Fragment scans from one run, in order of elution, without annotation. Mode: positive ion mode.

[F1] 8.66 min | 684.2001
MZ = np.array([267.0343, 341.0384, 355.1067, 428.9415])
rel = np.array([4, 29, 13, 100])

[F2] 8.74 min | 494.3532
MZ = np.array([327.2903, 328.1924, 349.1663, 350.2485])
rel = np.array([12, 36, 45, 100])

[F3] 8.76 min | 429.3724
MZ = np.array([163.0667, 164.9659, 191.1400, 205.1092, 219.1631, 340.9897, 401.3083, 411.3151])
rel = np.array([6, 46, 5, 8, 4, 100, 10, 13])

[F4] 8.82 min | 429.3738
MZ = np.array([163.0837, 164.9715, 205.0376, 340.9724, 358.8098, 401.3196, 411.3134])
rel = np.array([10, 46, 9, 100, 5, 7, 11])

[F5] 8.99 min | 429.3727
MZ = np.array([163.0188, 164.9810, 175.0164, 177.1758, 191.1145, 205.0959, 219.0740, 340.9839, 401.2646, 411.2440])
rel = np.array([11, 68, 5, 4, 5, 13, 5, 100, 9, 14])

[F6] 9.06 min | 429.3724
MZ = np.array([163.0314, 164.9873, 172.9576, 175.1069, 191.1252, 205.1537, 219.1635, 340.9688, 401.2980, 411.3210])
rel = np.array([14, 69, 5, 6, 5, 13, 7, 100, 13, 15])

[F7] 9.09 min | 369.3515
MZ = np.array([134.9919, 147.0763, 161.0117, 203.2470, 215.1647, 233.2414, 243.2079, 259.3033, 280.9974, 327.0887])
rel = np.array([47, 55, 68, 54, 51, 62, 100, 53, 47, 75])

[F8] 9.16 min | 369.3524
MZ = np.array([149.1369, 161.1167, 203.2014, 215.1410, 233.2007, 243.1405, 257.1551, 281.0475, 287.1496, 327.1208])
rel = np.array([55, 58, 53, 67, 60, 100, 55, 59, 53, 62])

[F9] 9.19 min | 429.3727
MZ = np.array([163.0855, 164.9816, 175.1289, 177.1480, 191.1338, 205.0667, 340.9671, 401.2990, 411.2621])
rel = np.array([13, 67, 6, 5, 5, 14, 100, 9, 16])

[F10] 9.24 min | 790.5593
MZ = np.array([183.9220, 605.5034, 649.5701])
rel = np.array([12, 100, 53])

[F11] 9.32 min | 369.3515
MZ = np.array([135.1094, 147.1311, 161.1176, 175.0363, 203.1481, 215.2366, 233.1145, 243.1316, 257.2660, 259.2735])
rel = np.array([43, 55, 55, 37, 51, 37, 55, 100, 42, 44])

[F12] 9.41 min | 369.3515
MZ = np.array([135.0301, 147.0182, 161.1075, 189.1639, 203.1276, 233.2575, 243.1300, 257.2355, 259.2603, 287.1667])
rel = np.array([53, 65, 62, 56, 54, 54, 100, 62, 68, 57])

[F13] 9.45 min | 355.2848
MZ = np.array([95.0593, 109.1112, 126.9894, 137.1284, 154.9702, 266.9356, 268.0365, 285.0286, 337.1996])
rel = np.array([13, 6, 38, 6, 56, 100, 4, 8, 7])

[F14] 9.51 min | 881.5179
MZ = np.array([283.0887, 621.6122, 695.4989, 696.3538, 794.5165, 822.5829])
rel = np.array([18, 28, 17, 100, 47, 10])

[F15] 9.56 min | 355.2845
MZ = np.array([94.9135, 109.0991, 126.9433, 154.9653, 266.9436, 284.9559, 337.1243])
rel = np.array([20, 8, 44, 50, 100, 9, 6])

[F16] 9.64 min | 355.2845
MZ = np.array([95.0331, 109.0832, 127.0245, 137.0950, 154.9990, 266.9234, 284.9057, 337.1023, 338.8811])
rel = np.array([24, 11, 57, 5, 63, 100, 8, 7, 5])

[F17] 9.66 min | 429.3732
MZ = np.array([162.9785, 164.9968, 205.0013, 340.9501, 342.0176, 358.7238, 401.4314, 411.4101])
rel = np.array([9, 44, 10, 100, 4, 10, 7, 7])

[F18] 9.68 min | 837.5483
MZ = np.array([651.5919, 652.4680, 696.4824, 778.6906])
rel = np.array([6, 100, 36, 17])

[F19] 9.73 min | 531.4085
MZ = np.array([167.1016, 185.0711, 273.0246, 291.0354, 345.0942, 462.8053, 513.0091])
rel = np.array([5, 5, 51, 23, 100, 4, 39])

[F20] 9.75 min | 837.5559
MZ = np.array([651.5113, 652.5118, 696.4005, 778.5144])
rel = np.array([8, 100, 29, 12])

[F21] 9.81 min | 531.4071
MZ = np.array([273.0482, 291.0843, 345.2287, 463.0343, 513.0105])
rel = np.array([45, 13, 100, 6, 43])

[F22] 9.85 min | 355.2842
MZ = np.array([94.9560, 109.0981, 126.9618, 137.1667, 154.9746, 267.0180, 284.9971, 337.0020])
rel = np.array([28, 10, 85, 11, 92, 100, 9, 5])

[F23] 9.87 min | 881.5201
MZ = np.array([283.0328, 599.6384, 621.4227, 671.7759, 695.3687, 696.4753, 793.4727, 794.4969, 810.0214, 863.5842])
rel = np.array([41, 13, 91, 8, 14, 100, 71, 69, 15, 15])

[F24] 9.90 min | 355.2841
MZ = np.array([94.9544, 108.9738, 126.9396, 137.1354, 155.0054, 266.9500, 284.9245])
rel = np.array([34, 15, 86, 12, 100, 98, 11])

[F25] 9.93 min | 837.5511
MZ = np.array([651.5234, 652.4192, 696.3898])
rel = np.array([12, 100, 33])

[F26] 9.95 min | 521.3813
MZ = np.array([281.1086, 283.0836, 327.2379, 349.2378, 355.2028, 377.1584, 477.0872, 503.4449, 504.7244])
rel = np.array([5, 8, 13, 49, 31, 100, 4, 8, 8])

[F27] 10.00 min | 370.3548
MZ = np.array([135.0617, 146.9990, 149.0279, 161.1389, 189.0332, 203.1872, 215.1020, 243.1482, 244.0973, 257.1330])
rel = np.array([58, 66, 62, 86, 64, 57, 61, 100, 76, 64])

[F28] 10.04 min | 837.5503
MZ = np.array([651.8631, 652.4745, 696.4581, 777.7820, 778.6302])
rel = np.array([7, 100, 43, 4, 10])

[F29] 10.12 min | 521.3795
MZ = np.array([264.2340, 281.0558, 327.3684, 349.1652, 355.2033, 377.2112, 452.8016])
rel = np.array([5, 5, 20, 43, 35, 100, 6])

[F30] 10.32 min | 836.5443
MZ = np.array([651.4166, 695.4006, 749.6166])
rel = np.array([100, 71, 11])

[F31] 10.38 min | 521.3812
MZ = np.array([327.2278, 349.2455, 355.2100, 377.1901])
rel = np.array([16, 43, 31, 100])

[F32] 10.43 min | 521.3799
MZ = np.array([327.2544, 349.2366, 355.2620, 377.1660, 505.0451])
rel = np.array([15, 58, 35, 100, 5])

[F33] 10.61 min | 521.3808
MZ = np.array([267.2813, 281.0931, 283.1221, 327.2463, 349.2523, 355.2725, 377.3456, 452.8521, 474.7746, 504.8715])
rel = np.array([6, 8, 10, 8, 51, 26, 100, 9, 5, 10])

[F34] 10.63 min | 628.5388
MZ = np.array([269.2843, 341.2792, 342.3252, 369.3289, 609.9233, 611.2674])
rel = np.array([8, 100, 61, 13, 6, 10])

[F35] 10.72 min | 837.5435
MZ = np.array([341.3627, 623.4968, 651.5505, 652.4468, 696.4694, 778.7980])
rel = np.array([6, 5, 13, 100, 11, 17])

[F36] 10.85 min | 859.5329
MZ = np.array([283.1756, 599.3505, 652.4097, 673.4129, 674.5541, 770.3156, 771.7384, 772.4492, 841.0977, 841.9042])
rel = np.array([38, 23, 31, 16, 36, 15, 24, 100, 23, 18])

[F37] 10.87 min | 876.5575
MZ = np.array([666.5870, 705.4133, 754.4546, 760.4556, 777.7164, 808.4832, 817.2659, 818.5375, 859.4156])
rel = np.array([8, 11, 4, 12, 18, 100, 24, 20, 9])

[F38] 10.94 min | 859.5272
MZ = np.array([208.0856, 599.3623, 673.6293, 674.6321, 723.4374, 763.0735, 771.5233, 772.3657, 791.8643, 841.4753])
rel = np.array([26, 54, 41, 55, 19, 26, 34, 100, 25, 24])

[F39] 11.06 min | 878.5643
MZ = np.array([279.2295, 594.2254, 603.5021, 630.9525, 790.5453, 791.4168, 810.0538, 810.6119, 811.8122, 844.0552])
rel = np.array([13, 12, 15, 14, 22, 100, 12, 76, 26, 15])

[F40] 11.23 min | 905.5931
MZ = np.array([286.9565, 438.4546, 493.5020, 599.7338, 600.3900, 784.7273, 837.6675, 886.4980, 887.7663])
rel = np.array([59, 5, 14, 16, 64, 5, 100, 13, 15])

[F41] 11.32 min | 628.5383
MZ = np.array([269.1529, 341.2587, 342.2900, 369.2654])
rel = np.array([5, 100, 41, 17])

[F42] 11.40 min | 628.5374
MZ = np.array([341.2481, 342.2595, 369.3932, 611.4647])
rel = np.array([100, 48, 25, 4])

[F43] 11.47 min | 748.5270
MZ = np.array([364.2196, 385.2137, 642.7418, 730.3008])
rel = np.array([100, 24, 6, 17])

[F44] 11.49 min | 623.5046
MZ = np.array([159.0846, 171.0942, 199.1376, 211.2478, 227.0823, 313.2887, 337.3195, 555.0427, 567.2970, 576.9286])
rel = np.array([15, 17, 18, 17, 20, 100, 13, 18, 37, 12])

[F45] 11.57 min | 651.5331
MZ = np.array([171.0687, 173.2242, 179.1666, 180.9960, 183.1698, 195.1046, 201.2337, 227.2131, 239.2261, 341.2873])
rel = np.array([12, 10, 11, 12, 10, 10, 12, 42, 12, 100])

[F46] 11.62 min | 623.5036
MZ = np.array([157.0453, 171.0802, 183.0679, 185.1352, 239.2334, 313.3417, 337.2437, 462.2776, 567.3742, 606.2480])
rel = np.array([20, 19, 16, 18, 14, 100, 24, 23, 27, 10])

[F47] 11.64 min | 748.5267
MZ = np.array([266.1747, 364.1903, 385.1885, 730.5410])
rel = np.array([12, 100, 27, 18])

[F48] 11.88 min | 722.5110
MZ = np.array([255.2574, 348.4169, 537.0542, 624.4174, 640.1511, 654.9537, 664.4989, 679.6278, 686.6837, 705.4653])
rel = np.array([31, 14, 13, 14, 13, 16, 13, 19, 10, 100])

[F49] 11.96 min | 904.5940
MZ = np.array([547.6329, 713.7666, 715.4589, 732.8702, 817.1594, 817.6743, 836.5393, 845.5390, 851.4939, 858.6771])
rel = np.array([12, 6, 10, 5, 15, 19, 100, 9, 6, 7])

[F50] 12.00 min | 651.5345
MZ = np.array([153.1625, 161.1549, 169.1372, 181.0617, 185.0917, 197.1415, 199.1458, 223.2394, 341.2444, 367.2216])
rel = np.array([13, 15, 21, 12, 13, 18, 17, 19, 100, 16])

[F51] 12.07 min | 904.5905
MZ = np.array([437.4905, 575.1423, 649.2303, 671.6842, 699.0516, 767.6942, 817.5258, 836.4935, 859.0351, 887.1345])
rel = np.array([6, 6, 6, 5, 9, 8, 56, 100, 7, 13])

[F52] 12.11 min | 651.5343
MZ = np.array([157.0730, 165.1089, 169.0211, 171.1201, 185.1544, 197.1100, 199.1625, 225.1242, 227.1958, 341.3314])
rel = np.array([11, 11, 19, 12, 20, 11, 14, 14, 12, 100])

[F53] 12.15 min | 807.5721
MZ = np.array([183.9554, 185.1223, 480.2630, 552.2078, 621.3793, 765.5162])
rel = np.array([100, 7, 15, 23, 4, 9])

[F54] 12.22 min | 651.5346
MZ = np.array([155.1115, 157.0916, 181.0341, 183.1097, 197.1338, 209.1134, 211.1918, 239.2160, 341.2883, 507.3537])
rel = np.array([12, 12, 10, 13, 12, 10, 12, 13, 100, 13])

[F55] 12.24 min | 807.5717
MZ = np.array([183.9728, 185.0660, 373.2065, 480.4021, 487.3075, 552.2090, 666.6693, 720.5178, 748.7222, 765.3201])
rel = np.array([100, 21, 8, 8, 11, 35, 7, 6, 7, 9])

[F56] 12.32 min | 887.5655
MZ = np.array([311.2336, 343.3171, 503.5891, 627.4828, 702.4531, 802.4224, 819.5121, 829.4988, 858.2728, 869.5072])
rel = np.array([15, 12, 11, 100, 24, 12, 34, 62, 6, 14])

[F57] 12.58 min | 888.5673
MZ = np.array([283.0893, 468.0008, 603.4148, 628.4704, 803.3638, 820.5192, 828.5160, 830.9918, 842.3723, 858.4927])
rel = np.array([21, 17, 15, 100, 22, 62, 75, 29, 18, 12])

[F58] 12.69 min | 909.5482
MZ = np.array([282.9481, 627.4756, 649.4855, 667.6317])
rel = np.array([42, 11, 100, 6])

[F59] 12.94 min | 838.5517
MZ = np.array([651.4038, 652.4174, 653.4233, 739.5314, 740.6017, 778.6136])
rel = np.array([16, 32, 100, 4, 7, 5])

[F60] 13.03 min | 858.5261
MZ = np.array([207.9771, 402.2357, 651.4587, 673.4285, 691.5287, 760.4531, 770.4578, 771.4704])
rel = np.array([27, 5, 26, 100, 6, 20, 8, 93])

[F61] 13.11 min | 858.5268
MZ = np.array([208.0095, 651.4156, 673.4565, 760.5389, 770.4177, 771.3838])
rel = np.array([29, 23, 85, 14, 5, 100])

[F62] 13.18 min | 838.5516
MZ = np.array([553.3345, 651.4693, 652.4685, 653.4313])
rel = np.array([4, 12, 26, 100])

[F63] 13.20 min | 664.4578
MZ = np.array([551.2291, 552.2153, 607.2735, 608.2341])
rel = np.array([8, 22, 11, 100])

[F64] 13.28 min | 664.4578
MZ = np.array([551.2507, 552.2057, 607.2797, 608.2153])
rel = np.array([7, 23, 13, 100])

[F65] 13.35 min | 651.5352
MZ = np.array([157.0816, 168.9465, 171.1144, 181.1660, 183.0335, 185.1051, 199.0715, 201.1507, 341.2656, 633.2405])
rel = np.array([10, 15, 12, 11, 15, 11, 15, 10, 100, 11])

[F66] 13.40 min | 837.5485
MZ = np.array([341.3682, 508.2305, 552.3312, 651.4008, 652.4313, 738.4908, 739.4703, 793.5665])
rel = np.array([7, 6, 13, 83, 100, 8, 4, 4])

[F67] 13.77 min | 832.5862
MZ = np.array([745.4938, 772.4407, 773.4280])
rel = np.array([100, 22, 10])

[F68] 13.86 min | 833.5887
MZ = np.array([356.1350, 550.5274, 745.6246, 746.5007, 815.4960, 824.4130])
rel = np.array([8, 5, 24, 100, 6, 4])

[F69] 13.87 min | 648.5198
MZ = np.array([201.0360, 203.2019, 269.1379, 287.1694, 327.1807, 487.2856, 631.2944])
rel = np.array([7, 8, 23, 40, 100, 42, 29])

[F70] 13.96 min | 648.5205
MZ = np.array([201.1327, 203.1926, 255.1572, 269.2436, 287.1370, 327.1719, 487.3250, 631.3600])
rel = np.array([7, 6, 5, 21, 42, 100, 37, 30])

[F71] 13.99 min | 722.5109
MZ = np.array([255.3127, 270.3229, 278.1818, 283.2727, 309.3395, 348.8596, 607.2363, 663.5560, 679.3978, 712.5024])
rel = np.array([11, 10, 5, 5, 88, 13, 11, 25, 100, 11])

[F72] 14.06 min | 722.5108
MZ = np.array([249.3146, 309.3177, 533.4171, 606.9530, 615.8182, 663.2112, 679.4875, 704.6553, 706.0523])
rel = np.array([10, 100, 9, 10, 4, 40, 87, 20, 12])

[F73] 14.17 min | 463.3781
MZ = np.array([121.0074, 126.9433, 135.1461, 149.1609, 163.0149, 175.1602, 201.0818, 245.1759, 263.1320, 319.2551])
rel = np.array([28, 45, 21, 19, 25, 22, 28, 35, 100, 96])

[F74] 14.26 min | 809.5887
MZ = np.array([183.9585, 185.0179, 283.2823, 628.4879, 629.4861])
rel = np.array([100, 16, 9, 11, 5])

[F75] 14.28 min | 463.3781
MZ = np.array([121.0060, 126.9772, 149.0404, 161.0596, 163.0320, 175.1672, 201.0696, 245.1513, 263.1576, 319.1747])
rel = np.array([23, 38, 26, 26, 25, 22, 23, 33, 85, 100])

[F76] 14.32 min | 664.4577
MZ = np.array([551.2470, 552.2096, 607.1797, 608.2070])
rel = np.array([7, 24, 12, 100])

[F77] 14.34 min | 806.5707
MZ = np.array([184.0104, 622.5200, 623.5422, 719.4511, 746.3521, 747.4305])
rel = np.array([100, 4, 11, 14, 27, 57])

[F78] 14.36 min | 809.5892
MZ = np.array([183.9645, 185.0016, 283.2156, 628.5668, 629.6638, 646.4096])
rel = np.array([100, 12, 10, 11, 9, 4])

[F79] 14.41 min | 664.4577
MZ = np.array([551.2686, 552.1946, 607.2954, 608.2502])
rel = np.array([8, 24, 15, 100])

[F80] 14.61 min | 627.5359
MZ = np.array([269.1597, 327.1821, 341.2560, 465.3727, 466.3372])
rel = np.array([5, 6, 100, 22, 16])

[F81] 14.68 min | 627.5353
MZ = np.array([269.1809, 327.2261, 341.2975, 465.3294, 466.3464])
rel = np.array([6, 6, 100, 24, 19])

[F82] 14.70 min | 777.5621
MZ = np.array([294.3138, 295.3661, 385.2321, 386.1866, 392.2014, 393.2032, 759.5605])
rel = np.array([7, 10, 18, 20, 100, 81, 30])

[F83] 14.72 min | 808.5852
MZ = np.array([183.9613, 628.5497, 646.5698])
rel = np.array([100, 14, 13])

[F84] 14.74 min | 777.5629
MZ = np.array([294.3380, 295.3680, 385.2969, 386.3256, 392.1995, 393.2154, 759.4689])
rel = np.array([11, 9, 15, 21, 100, 85, 20])

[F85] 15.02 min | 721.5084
MZ = np.array([184.0561, 283.3531, 284.3376, 676.4564, 703.5065])
rel = np.array([22, 100, 47, 7, 5])

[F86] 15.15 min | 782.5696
MZ = np.array([183.9666, 599.6039, 602.5471, 604.4885, 620.5264, 722.3763, 723.3318])
rel = np.array([100, 7, 40, 8, 16, 6, 55])

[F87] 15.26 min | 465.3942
MZ = np.array([109.1043, 121.0215, 127.0184, 135.0156, 149.0495, 201.1273, 247.1349, 265.1978, 321.3098, 391.4054])
rel = np.array([10, 13, 37, 16, 14, 8, 24, 100, 9, 11])

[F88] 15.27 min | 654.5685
MZ = np.array([327.2576, 341.3727, 355.2422, 356.2976, 357.3835, 464.3528, 465.3759, 491.4584, 492.3163, 493.4798])
rel = np.array([25, 42, 46, 32, 20, 43, 44, 21, 100, 50])

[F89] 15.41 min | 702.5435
MZ = np.array([266.1860, 313.2068, 339.2525, 364.1622, 390.2401, 684.4346])
rel = np.array([7, 4, 19, 100, 36, 12])

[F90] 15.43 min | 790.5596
MZ = np.array([262.2813, 264.2096, 506.3473, 605.4441, 610.3902, 649.4633, 747.4146])
rel = np.array([8, 8, 13, 100, 8, 12, 25])

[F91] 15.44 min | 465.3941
MZ = np.array([109.0495, 120.9981, 126.9320, 135.0292, 149.0320, 163.1046, 247.2851, 265.1833, 321.2599, 391.3945])
rel = np.array([11, 16, 37, 20, 16, 7, 26, 100, 8, 10])

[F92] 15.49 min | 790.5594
MZ = np.array([262.2810, 406.3661, 441.3768, 506.3126, 605.4687, 610.2871, 747.5311])
rel = np.array([11, 6, 6, 12, 100, 6, 14])

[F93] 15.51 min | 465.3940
MZ = np.array([108.9377, 121.0874, 126.9631, 135.0196, 149.0365, 162.9987, 247.1721, 265.2007, 321.2041, 391.3315])
rel = np.array([11, 10, 32, 20, 12, 8, 23, 100, 10, 9])

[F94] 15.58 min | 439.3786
MZ = np.array([108.9706, 123.0178, 124.9395, 126.9589, 137.0334, 151.1177, 165.0943, 221.1652, 239.0603, 383.1274])
rel = np.array([49, 32, 10, 100, 19, 10, 5, 8, 73, 9])

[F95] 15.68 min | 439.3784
MZ = np.array([108.9686, 111.0790, 122.9937, 125.0510, 126.9588, 137.0332, 151.0155, 165.0531, 221.2153, 239.0631])
rel = np.array([47, 5, 29, 8, 100, 16, 6, 7, 9, 77])

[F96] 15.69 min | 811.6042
MZ = np.array([183.9805, 184.9476, 630.5913, 631.6610, 648.6576, 753.5070])
rel = np.array([100, 13, 17, 13, 7, 16])

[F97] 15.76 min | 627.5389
MZ = np.array([327.1898, 328.1697, 341.3411, 465.3385, 466.3084, 609.3646, 610.3707])
rel = np.array([21, 15, 9, 71, 100, 5, 13])

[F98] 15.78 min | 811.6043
MZ = np.array([183.9771, 185.0993, 630.5862, 631.6364, 648.6182, 649.5963, 753.5543])
rel = np.array([100, 9, 21, 7, 9, 5, 10])

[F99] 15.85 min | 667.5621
MZ = np.array([283.2816, 284.1846, 311.3448, 325.1946, 327.1996, 341.4000, 383.3394, 527.2844, 599.2770, 649.7056])
rel = np.array([20, 21, 34, 18, 87, 29, 100, 14, 15, 37])

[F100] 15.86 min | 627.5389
MZ = np.array([327.2091, 328.2171, 341.2380, 465.3275, 466.3067, 609.3498, 610.4545])
rel = np.array([24, 15, 11, 69, 100, 5, 11])

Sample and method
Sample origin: Mus musculus
Instrument: LTQ-FT Thermo Scientific
Treatment: fed normal chow diet
Material: hepatocyte lipid droplets
Method: TG positive mode LC-MS, LTQ ion trap
Genotype: wild type
Title: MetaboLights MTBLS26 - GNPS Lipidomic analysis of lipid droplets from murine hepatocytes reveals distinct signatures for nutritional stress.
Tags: murine
MassIVE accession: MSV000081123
